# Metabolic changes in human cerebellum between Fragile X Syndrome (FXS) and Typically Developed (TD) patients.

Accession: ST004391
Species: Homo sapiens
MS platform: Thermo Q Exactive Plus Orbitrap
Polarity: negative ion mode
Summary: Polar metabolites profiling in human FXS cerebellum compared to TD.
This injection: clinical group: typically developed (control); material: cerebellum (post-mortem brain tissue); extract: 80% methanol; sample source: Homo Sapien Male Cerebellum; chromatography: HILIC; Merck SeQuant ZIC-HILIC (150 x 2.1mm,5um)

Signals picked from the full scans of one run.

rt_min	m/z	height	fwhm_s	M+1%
0.94	133.051	9.9e4	12	-
0.94	118.040	9.2e4	6	-
0.94	186.078	8.8e4	10	-
0.94	121.051	8.0e4	12	-
0.94	162.066	7.2e4	12	-
0.94	213.089	6.1e4	6	-
0.94	144.056	5.8e4	10	-
0.94	146.035	5.4e4	4	-
0.94	173.046	4.7e4	4	-
0.94	201.077	4.6e4	4	-
0.94	202.073	4.2e4	10	-
0.94	161.046	3.7e4	10	-
0.94	214.072	3.3e4	6	-
0.94	119.024	2.9e4	9	-
0.94	183.067	2.5e4	10	-
0.97	198.078	5.8e4	9	-
0.97	187.062	3.9e4	18	-
0.97	166.061	3.1e4	9	-
0.97	228.089	2.6e4	4	-
1.02	138.066	6.0e4	23	-
1.02	152.045	3.7e4	9	-
1.02	116.079	3.0e4	45	-
1.04	122.024	2.4e4	75	-
1.06	200.173	2.7e4	48	-
1.11	169.086	2.9e4	60	-
1.11	111.044	2.4e4	57	-
1.14	144.056	3.1e4	6	-
1.14	210.078	2.3e4	9	-
1.16	132.056	2.1e5	18	9
1.16	146.071	3.8e4	16	-
1.16	165.077	3.2e4	6	-
1.16	133.040	2.4e4	9	-
1.16	202.073	2.4e4	6	-
1.19	121.028	1.8e5	10	-
1.19	147.067	4.9e4	15	-
1.19	177.077	3.9e4	16	-
1.19	82.953	2.9e4	48	-
1.19	156.920	2.5e4	37	-
1.23	166.061	2.4e4	12	-
1.26	136.050	7.8e4	6	-
1.26	131.035	5.6e4	7	-
1.26	111.055	4.8e4	15	-
1.26	135.030	2.4e4	12	-
1.26	146.035	2.3e4	12	-
1.28	169.086	2.6e4	23	-
1.28	151.050	2.5e4	28	-
1.28	113.023	2.3e4	35	-
1.31	91.021	1.9e5	20	-
1.31	138.019	2.5e4	45	-
1.33	101.059	1.2e5	13	-
1.36	120.065	1.0e5	50	-
1.38	134.894	2.2e5	9	-
1.38	95.979	2.6e4	48	-
1.38	213.149	2.4e4	42	-
1.38	156.920	2.2e4	31	-
1.41	101.059	1.3e5	6	-
1.43	75.007	1.5e5	69	-
1.43	93.016	2.4e4	19	-
1.43	217.853	2.4e4	28	-
1.43	199.097	2.2e4	35	-
1.45	121.028	1.9e5	16	-
1.45	97.028	2.5e4	12	-
1.50	84.008	1.9e5	69	-
1.53	133.065	2.3e4	40	-
1.58	131.070	2.5e4	41	-
1.60	100.984	1.2e5	57	-
1.60	120.065	1.1e5	7	-
1.60	112.039	2.5e4	51	-
1.60	122.032	2.3e4	28	-
1.60	93.016	2.2e4	22	-
1.61	225.089	2.3e4	6	-
1.63	112.984	1.3e5	12	-
1.63	82.028	8.9e4	9	-
1.63	134.035	8.7e4	9	-
1.63	136.050	8.7e4	7	-
1.63	163.062	7.5e4	9	-
1.63	111.055	5.1e4	6	-
1.63	138.066	4.5e4	10	-
1.63	125.034	4.2e4	7	-
1.63	173.046	2.9e4	7	-
1.65	148.051	1.1e5	9	-
1.65	123.055	1.1e5	10	-
1.65	120.056	9.5e4	7	-
1.65	131.035	8.8e4	7	-
1.65	121.051	8.8e4	6	-
1.65	157.051	8.7e4	9	-
1.65	105.045	8.1e4	7	-
1.65	130.040	7.6e4	7	-
1.65	159.066	7.3e4	10	-
1.65	147.067	6.9e4	7	-
1.65	133.051	6.5e4	9	-
1.65	122.035	6.4e4	9	-
1.65	110.035	6.0e4	7	-
1.65	162.066	5.6e4	7	-
1.65	124.050	5.5e4	9	-
1.65	175.062	5.3e4	7	-
1.65	177.077	5.0e4	7	-
1.65	189.077	4.9e4	7	-
1.65	95.024	4.5e4	10	-
1.65	146.071	4.0e4	7	-
1.65	172.062	3.8e4	6	-
1.65	108.019	3.8e4	9	-
1.65	134.071	3.6e4	6	-
1.65	212.094	3.3e4	6	-
1.65	161.082	3.3e4	7	-
1.65	113.034	3.2e4	10	-
1.65	169.086	2.8e4	19	-
1.65	216.089	2.6e4	7	-
1.65	146.035	2.6e4	6	-
1.65	93.008	2.5e4	7	-
1.65	165.077	2.4e4	6	-
1.65	164.046	2.3e4	6	-
1.65	139.050	2.2e4	9	-
1.67	80.010	5.4e4	441	-
1.67	213.089	3.3e4	6	-
1.67	173.117	2.6e4	97	-
1.70	116.071	2.6e4	23	-
1.70	183.102	2.4e4	10	-
1.72	72.008	2.4e4	70	-
1.75	91.930	2.3e4	7	-
1.75	218.969	2.3e4	22	-
1.75	137.939	2.1e4	7	-
1.77	209.001	3.7e4	10	-
1.77	112.039	2.6e4	45	-
1.80	153.991	2.5e4	51	-
1.80	207.139	2.4e4	22	-
1.82	118.040	6.0e4	10	-
1.82	175.062	4.1e4	12	-
1.82	189.077	3.2e4	9	-
1.82	93.008	2.1e4	9	-
1.84	145.051	1.9e5	10	-
1.84	888.626	1.2e5	10	57
1.84	186.078	9.1e4	9	-
1.84	131.035	7.6e4	13	-
1.84	806.547	6.5e4	10	44
1.84	144.056	4.7e4	9	-
1.84	198.078	4.2e4	9	-
1.84	225.089	3.4e4	4	-
1.84	173.045	2.8e4	10	-
1.84	213.089	2.7e4	10	-
1.84	172.062	2.7e4	7	-
1.84	201.077	2.6e4	12	-
1.84	190.073	2.6e4	9	-
1.84	200.093	2.4e4	7	-
1.84	134.071	2.3e4	12	-
1.84	210.078	2.2e4	7	-
1.84	149.046	2.1e4	10	-
1.85	485.283	1.8e5	7	31
1.87	216.853	1.7e5	13	-
1.87	904.620	1.4e5	10	53
1.87	416.761	9.8e4	8	45
1.87	906.635	8.5e4	16	-
1.87	883.536	6.0e4	9	55
1.87	812.547	5.4e4	10	45
1.87	217.853	5.2e4	13	-
1.87	838.560	5.2e4	12	-
1.87	814.561	3.7e4	12	-
1.87	909.552	3.4e4	9	-
1.87	918.636	2.9e4	9	61
1.87	878.604	2.9e4	12	84
1.87	473.283	2.4e4	11	30
1.87	170.081	2.1e4	25	-
1.87	379.753	3.9e4	6	16
1.87	309.174	3.7e4	7	-
1.87	342.247	3.2e4	9	-
1.87	299.159	2.4e4	10	-
1.87	397.078	2.2e4	9	-
1.87	421.227	2.1e4	9	-
1.89	786.530	2.0e5	12	51
1.89	101.059	1.3e5	48	-
1.89	112.984	1.2e5	44	-
1.89	760.514	8.8e4	12	52
1.89	857.520	7.5e4	10	56
1.89	299.149	6.6e4	11	20
1.89	810.528	6.4e4	10	45
1.89	892.619	4.9e4	13	-
1.89	809.520	4.2e4	12	-
1.89	233.917	2.6e4	12	-
1.89	932.652	2.5e4	9	-
1.89	353.200	2.5e4	8	-
1.89	87.618	2.3e4	9	-
1.89	113.023	2.2e4	7	-
1.89	311.187	2.2e4	19	-
1.89	861.549	2.2e4	6	-
1.89	137.891	2.1e4	19	-
1.90	392.761	6.6e4	9	50
1.90	425.110	3.2e4	12	-
1.92	393.769	1.6e5	10	54
1.92	370.278	5.8e4	9	36
1.92	411.094	4.2e4	9	-
1.92	283.138	3.9e4	7	-
1.92	907.639	3.8e4	15	-
1.92	275.169	3.3e4	7	-
1.92	295.137	3.3e4	10	-
1.92	279.164	2.9e4	11	-
1.92	301.217	2.7e4	11	-
1.92	863.567	2.7e4	9	-
1.92	147.027	2.5e4	25	-
1.92	303.233	6.6e4	8	31
1.92	279.233	5.7e4	12	24
1.92	309.153	5.3e4	9	21
1.94	234.064	1.5e5	10	32
1.94	313.079	1.3e5	12	-
1.94	297.047	3.1e4	9	-
1.94	816.577	3.0e4	9	-
1.94	839.564	2.8e4	7	-
1.94	327.233	2.6e4	9	-
1.94	380.255	2.2e4	9	-
1.95	253.217	9.1e4	12	25
1.95	297.244	6.4e4	15	18
1.97	282.252	6.6e4	13	-
1.97	269.131	4.3e4	7	-
1.97	139.006	3.5e4	12	-
1.97	319.228	2.8e4	9	-
1.97	273.207	2.7e4	6	-
1.97	315.075	2.4e4	10	-
1.97	252.073	5.7e4	7	-
1.97	509.289	2.2e4	9	-
1.97	483.273	2.2e4	10	-
1.99	213.186	1.7e5	13	16
1.99	437.240	9.5e4	7	27
1.99	820.572	4.9e4	15	-
1.99	492.181	4.4e4	9	38
1.99	225.186	4.0e4	10	-
1.99	241.056	4.0e4	10	-
1.99	200.173	3.6e4	12	-
1.99	240.059	3.4e4	13	-
1.99	794.557	3.4e4	13	-
1.99	152.071	2.9e4	19	-
1.99	314.079	2.8e4	12	-
1.99	138.019	2.6e4	22	-
1.99	299.259	2.5e4	14	-
2.00	284.223	3.5e4	8	-
2.02	223.028	6.7e4	16	-
2.02	241.181	5.4e4	9	-
2.02	254.623	4.0e4	6	-
2.02	271.228	3.2e4	16	-
2.02	359.223	2.6e4	11	-
2.02	241.072	5.4e4	7	26
2.02	238.077	4.8e4	7	39
2.02	294.179	3.0e4	9	-
2.04	351.218	4.2e4	12	26
2.04	335.223	4.1e4	10	-
2.04	483.319	3.4e4	10	36
2.04	821.577	3.1e4	9	-
2.04	299.027	2.8e4	13	-
2.04	197.154	2.4e4	13	-
2.04	220.178	1.8e5	12	-
2.04	269.140	9.5e4	7	17
2.04	244.137	3.2e4	7	-
2.06	243.196	3.4e4	13	-
2.06	256.101	3.3e4	7	-
2.06	207.139	3.2e4	23	-
2.06	375.218	3.0e4	10	-
2.06	249.149	2.9e4	11	-
2.06	82.953	2.3e4	12	-
2.07	568.268	8.1e4	9	36
2.09	136.051	7.2e4	15	-
2.09	118.040	6.3e4	13	-
2.09	138.066	4.6e4	15	-
2.09	177.077	4.2e4	4	-
2.09	169.122	3.9e4	47	-
2.09	108.019	3.6e4	10	-
2.09	211.134	3.5e4	10	-
2.09	149.046	3.4e4	4	-
2.09	213.149	3.3e4	19	-
2.09	166.061	2.9e4	13	-
2.09	619.289	6.0e4	10	36
2.09	377.233	2.3e4	10	-
2.11	236.078	1.9e5	6	10
2.11	522.284	9.1e4	10	32
2.11	188.111	6.9e4	7	-
2.11	110.999	5.4e4	225	-
2.11	261.646	4.6e4	9	-
2.11	791.593	3.8e4	19	-
2.11	209.154	3.8e4	6	-
2.11	168.102	2.3e4	26	-
2.12	253.145	1.2e5	9	22
2.12	353.233	3.4e4	13	27
2.14	114.933	1.1e5	6	-
2.14	464.315	5.4e4	10	44
2.14	367.213	3.5e4	13	26
2.14	329.190	2.8e4	6	-
2.14	113.023	2.5e4	34	-
2.14	187.133	2.4e4	28	-
2.14	478.294	3.0e4	12	-
2.14	436.284	2.3e4	11	33
2.14	597.305	2.2e4	10	32
2.16	121.028	1.9e5	7	-
2.16	220.101	9.3e4	8	14
2.16	149.096	7.8e4	10	-
2.16	571.289	5.6e4	9	32
2.16	166.040	3.6e4	12	-
2.16	584.357	3.4e4	10	30
2.16	183.138	2.6e4	34	-
2.19	132.056	2.1e5	25	-
2.19	91.029	9.0e4	10	-
2.19	130.040	8.0e4	13	-
2.19	186.078	6.0e4	13	-
2.19	198.078	5.2e4	6	-
2.19	202.090	5.0e4	6	-
2.19	369.228	4.3e4	13	27
2.19	169.086	3.3e4	19	-
2.19	225.089	2.7e4	7	-
2.19	173.046	2.5e4	12	-
2.19	228.089	2.4e4	7	-
2.19	201.113	2.2e4	12	-
2.19	186.114	2.2e4	12	-
2.19	452.279	8.1e4	9	25
2.19	221.082	2.7e4	6	-
2.21	243.899	4.2e4	22	-
2.21	155.070	2.8e4	35	-
2.21	97.028	2.8e4	10	-
2.21	187.061	2.6e4	13	-
2.21	177.091	2.6e4	15	-
2.22	409.236	2.6e4	10	15
2.24	556.326	1.2e5	10	31
2.24	224.062	3.8e4	8	-
2.24	173.117	3.6e4	42	-
2.24	158.892	2.7e4	25	-
2.24	134.071	2.4e4	6	-
2.28	107.049	3.7e4	19	-
2.28	749.432	3.1e4	13	80
2.28	159.918	2.5e4	15	-
2.31	121.028	1.7e5	7	10
2.31	130.050	2.6e4	28	-
2.31	161.045	2.5e4	28	-
2.33	91.029	1.4e5	6	-
2.33	82.028	1.1e5	6	-
2.33	148.051	9.7e4	7	-
2.33	134.035	9.3e4	7	-
2.33	136.050	7.2e4	7	-
2.33	130.040	6.3e4	7	-
2.33	124.050	6.1e4	6	-
2.33	105.045	6.0e4	7	-
2.33	138.066	5.8e4	4	-
2.33	133.051	5.7e4	6	-
2.33	131.035	5.6e4	6	-
2.33	107.024	5.4e4	4	-
2.33	125.034	5.4e4	7	-
2.33	110.035	5.1e4	7	-
2.33	175.062	4.7e4	4	-
2.33	162.066	4.7e4	7	-
2.33	122.035	4.1e4	10	-
2.33	225.007	3.9e4	8	-
2.33	177.077	3.9e4	6	-
2.33	113.034	3.0e4	12	-
2.33	173.046	2.9e4	6	-
2.33	166.914	2.5e4	35	-
2.33	100.003	2.5e4	6	-
2.33	166.061	2.3e4	6	-
2.33	151.050	2.2e4	7	-
2.36	448.307	7.8e4	7	38
2.36	118.040	5.2e4	6	-
2.36	121.051	4.5e4	7	-
2.36	246.075	4.4e4	7	26
2.36	159.102	4.4e4	13	-
2.36	186.078	4.4e4	9	-
2.36	189.077	3.4e4	9	-
2.36	147.067	3.0e4	6	-
2.36	133.065	2.2e4	28	-
2.36	243.171	2.9e4	6	-
2.38	771.932	1.6e5	15	82
2.38	786.449	6.5e4	18	60
2.38	145.086	3.9e4	10	-
2.38	118.903	2.2e4	6	-
2.41	207.012	7.1e4	9	-
2.41	228.160	7.1e4	4	14
2.41	528.264	2.5e4	6	-
2.43	263.628	1.6e5	6	27
2.43	182.045	8.4e4	7	-
2.43	953.002	7.3e4	9	-
2.43	235.117	4.5e4	3	48
2.43	385.052	7.2e4	4	24
2.43	515.271	2.5e4	4	-
2.45	836.454	1.3e5	9	117
2.45	785.948	6.8e4	16	-
2.45	924.488	5.9e4	6	68
2.45	938.484	4.4e4	7	148
2.45	360.239	2.6e4	7	-
2.45	385.223	2.3e4	13	40
2.45	203.001	2.2e4	9	-
2.45	959.021	2.2e4	6	-
2.46	464.302	5.7e4	5	23
2.46	471.245	4.9e4	4	-
2.46	229.155	4.8e4	7	9
2.46	427.219	4.7e4	4	-
2.46	336.018	3.6e4	4	-
2.46	611.318	3.4e4	4	82
2.46	232.059	2.2e4	5	-
2.48	101.944	1.9e5	7	-
2.48	102.000	1.7e5	7	-
2.48	722.353	1.4e5	7	98
2.48	940.501	1.1e5	9	94
2.48	916.474	1.1e5	6	109
2.48	218.082	9.9e4	6	-
2.48	880.463	8.4e4	7	110
2.48	714.353	7.6e4	9	88
2.48	103.557	7.0e4	7	-
2.48	103.502	6.9e4	7	-
